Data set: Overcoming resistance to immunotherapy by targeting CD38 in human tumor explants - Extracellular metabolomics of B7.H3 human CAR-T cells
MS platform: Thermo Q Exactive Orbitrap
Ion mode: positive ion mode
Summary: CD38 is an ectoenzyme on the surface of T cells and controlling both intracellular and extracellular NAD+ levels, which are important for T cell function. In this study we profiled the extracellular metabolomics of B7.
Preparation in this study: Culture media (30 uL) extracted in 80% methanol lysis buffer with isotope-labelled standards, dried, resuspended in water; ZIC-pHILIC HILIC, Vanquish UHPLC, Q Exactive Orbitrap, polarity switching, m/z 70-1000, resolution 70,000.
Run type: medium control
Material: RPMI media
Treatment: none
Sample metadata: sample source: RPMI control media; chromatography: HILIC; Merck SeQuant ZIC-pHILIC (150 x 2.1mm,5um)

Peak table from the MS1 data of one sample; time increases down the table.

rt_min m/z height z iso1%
5.26 110.071 2.6e6 - -
5.26 316.137 2.5e6 1 15
5.26 125.071 2.3e6 1 12
5.26 136.087 2.0e6 - -
5.26 190.108 2.0e6 - -
5.26 163.098 1.8e6 - -
5.26 122.071 1.8e6 - -
5.26 179.093 1.8e6 - -
5.26 175.002 1.8e6 - -
5.26 123.055 1.7e6 - -
5.26 97.076 1.6e6 - -
5.26 102.055 1.6e6 - -
5.26 126.066 1.5e6 - -
5.26 203.103 1.5e6 - -
5.26 101.071 1.5e6 - -
5.26 152.082 1.5e6 - -
5.26 149.082 1.4e6 - -
5.26 123.067 1.3e6 - -
5.26 193.109 1.3e6 - -
5.26 113.071 1.3e6 - -
5.26 364.136 1.3e6 - -
5.26 117.066 1.3e6 - -
5.26 394.188 1.2e6 1 23
5.26 127.087 1.2e6 - -
5.26 262.165 1.2e6 - -
5.26 176.092 1.1e6 - -
5.26 125.082 1.1e6 - -
5.26 170.093 1.1e6 - -
5.26 164.082 1.1e6 - -
5.26 185.056 1.0e6 - -
5.26 252.034 9.4e5 - -
5.26 128.082 9.2e5 - -
5.26 165.114 8.8e5 - -
5.26 115.087 8.8e5 - -
5.26 178.098 8.5e5 - -
5.26 182.093 8.5e5 - -
5.26 165.077 8.1e5 - -
5.26 95.060 7.8e5 - -
5.26 218.103 7.4e5 - -
5.26 195.124 7.3e5 - -
5.26 206.103 7.2e5 - -
5.26 89.071 7.0e5 - -
5.26 139.087 6.9e5 - -
5.26 127.050 6.9e5 - -
5.26 194.085 6.7e5 - -
5.26 109.076 6.7e5 - -
5.26 196.108 6.6e5 - -
5.26 126.055 6.6e5 - -
5.26 124.039 6.3e5 - -
5.26 169.097 6.0e5 - -
5.26 99.055 5.9e5 - -
5.26 200.055 5.9e5 - -
5.26 168.077 5.8e5 - -
5.26 180.113 5.6e5 - -
5.26 188.093 5.5e5 - -
5.26 226.119 4.9e5 - -
5.26 210.088 4.5e5 - -
5.26 226.069 4.5e5 - -
5.26 174.076 4.5e5 - -
5.26 220.082 4.2e5 - -
5.26 208.108 3.9e5 - -
5.26 302.134 3.9e5 - -
5.26 249.108 3.9e5 - -
5.26 172.061 3.9e5 - -
5.26 292.140 3.8e5 - -
5.26 216.087 3.7e5 - -
5.28 137.051 2.1e6 - -
5.28 273.126 1.1e6 - -
5.28 247.092 8.5e5 - -
5.28 152.047 5.1e5 - -
5.28 158.081 4.0e5 - -
5.28 237.196 3.7e5 - -
5.30 142.050 1.9e6 - -
5.30 509.218 1.6e6 - -
5.30 137.039 9.1e5 - -
5.30 174.090 7.1e5 - -
5.30 172.097 6.1e5 - -
5.30 108.068 4.8e5 - -
5.30 137.055 4.4e5 - -
5.30 214.144 3.9e5 - -
5.30 183.069 3.6e5 - -
5.30 280.140 3.6e5 - -
5.32 134.081 4.2e5 - -
5.34 148.097 1.1e6 - -
5.34 291.640 3.8e5 - -
5.38 173.084 7.0e5 - -
5.38 329.115 3.6e5 - -
5.39 258.109 5.9e5 - -
5.39 514.313 3.6e5 - -
5.41 192.066 2.2e6 1 16
5.41 241.082 7.0e5 - -
5.41 146.060 6.9e5 - -
5.41 343.064 4.2e5 - -
5.41 313.152 3.6e5 - -
5.43 169.061 4.0e5 - -
5.45 132.094 1.9e6 - -
5.45 120.045 4.0e5 - -
5.47 132.060 1.8e6 - -
5.47 136.076 1.4e6 - -
5.47 73.076 8.8e5 - -
